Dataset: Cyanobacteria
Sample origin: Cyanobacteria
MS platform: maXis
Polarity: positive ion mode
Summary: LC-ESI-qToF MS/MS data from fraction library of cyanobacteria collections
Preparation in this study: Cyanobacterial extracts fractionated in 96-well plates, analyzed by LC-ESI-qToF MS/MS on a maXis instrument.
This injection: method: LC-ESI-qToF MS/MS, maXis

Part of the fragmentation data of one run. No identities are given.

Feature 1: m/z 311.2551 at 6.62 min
Masse 136.972, Int. 7
Masse 195.103, Int. 7
Masse 237.146, Int. 8
Masse 270.312, Int. 8
Masse 271.147, Int. 8
Masse 282.003, Int. 8
Masse 283.156, Int. 23
Masse 301.179, Int. 11
Masse 309.240, Int. 26
Masse 311.257, Int. 100

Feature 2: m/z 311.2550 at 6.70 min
Masse 175.962, Int. 2
Masse 197.029, Int. 2
Masse 202.084, Int. 2
Masse 230.077, Int. 2
Masse 265.150, Int. 3
Masse 277.894, Int. 2
Masse 293.175, Int. 2
Masse 309.133, Int. 4
Masse 309.240, Int. 17
Masse 311.257, Int. 100

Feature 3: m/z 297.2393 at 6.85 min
Masse 107.054, Int. 7
Masse 123.083, Int. 7
Masse 203.181, Int. 8
Masse 217.986, Int. 7
Masse 225.174, Int. 7
Masse 243.127, Int. 8
Masse 249.181, Int. 10
Masse 257.251, Int. 16
Masse 257.276, Int. 7
Masse 297.242, Int. 100

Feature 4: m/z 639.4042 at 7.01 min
Masse 311.255, Int. 100
Masse 312.259, Int. 14
Masse 313.260, Int. 10
Masse 325.163, Int. 6
Masse 349.176, Int. 15
Masse 350.178, Int. 9
Masse 367.227, Int. 7
Masse 507.768, Int. 7
Masse 542.981, Int. 7
Masse 639.412, Int. 28

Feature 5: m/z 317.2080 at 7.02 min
Masse 105.068, Int. 8
Masse 179.966, Int. 6
Masse 221.995, Int. 7
Masse 246.949, Int. 7
Masse 254.103, Int. 6
Masse 281.041, Int. 6
Masse 315.103, Int. 17
Masse 315.152, Int. 14
Masse 315.225, Int. 46
Masse 317.207, Int. 100

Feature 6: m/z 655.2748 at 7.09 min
Masse 365.203, Int. 12
Masse 371.170, Int. 15
Masse 491.215, Int. 17
Masse 521.197, Int. 12
Masse 577.247, Int. 18
Masse 578.248, Int. 23
Masse 606.243, Int. 11
Masse 653.289, Int. 12
Masse 653.420, Int. 19
Masse 655.277, Int. 100

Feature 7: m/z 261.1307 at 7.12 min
Masse 149.092, Int. 7
Masse 166.132, Int. 7
Masse 169.127, Int. 8
Masse 207.175, Int. 8
Masse 216.016, Int. 7
Masse 230.101, Int. 7
Masse 241.135, Int. 8
Masse 258.277, Int. 10
Masse 259.282, Int. 31
Masse 261.131, Int. 100

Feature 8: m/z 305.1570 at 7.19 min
Masse 107.070, Int. 6
Masse 107.968, Int. 7
Masse 148.119, Int. 6
Masse 169.892, Int. 6
Masse 211.208, Int. 7
Masse 211.230, Int. 7
Masse 241.196, Int. 6
Masse 261.088, Int. 6
Masse 303.246, Int. 8
Masse 305.157, Int. 100

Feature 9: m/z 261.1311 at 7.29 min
Masse 109.107, Int. 6
Masse 129.984, Int. 5
Masse 180.080, Int. 5
Masse 239.173, Int. 6
Masse 258.189, Int. 5
Masse 258.278, Int. 37
Masse 259.077, Int. 5
Masse 259.113, Int. 14
Masse 259.277, Int. 11
Masse 261.131, Int. 100

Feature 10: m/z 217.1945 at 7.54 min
Masse 109.109, Int. 54
Masse 133.105, Int. 47
Masse 139.085, Int. 53
Masse 147.116, Int. 45
Masse 149.160, Int. 58
Masse 157.117, Int. 49
Masse 163.118, Int. 45
Masse 175.094, Int. 46
Masse 203.027, Int. 45
Masse 217.196, Int. 100

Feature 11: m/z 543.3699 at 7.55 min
Masse 181.053, Int. 15
Masse 183.060, Int. 9
Masse 259.153, Int. 12
Masse 291.162, Int. 100
Masse 292.164, Int. 10
Masse 309.171, Int. 34
Masse 310.184, Int. 15
Masse 327.184, Int. 11
Masse 480.980, Int. 9
Masse 543.367, Int. 23

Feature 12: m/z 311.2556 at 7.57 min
Masse 110.975, Int. 8
Masse 161.134, Int. 7
Masse 193.049, Int. 8
Masse 250.197, Int. 8
Masse 267.159, Int. 22
Masse 288.193, Int. 7
Masse 291.165, Int. 10
Masse 291.888, Int. 9
Masse 309.169, Int. 14
Masse 311.254, Int. 100
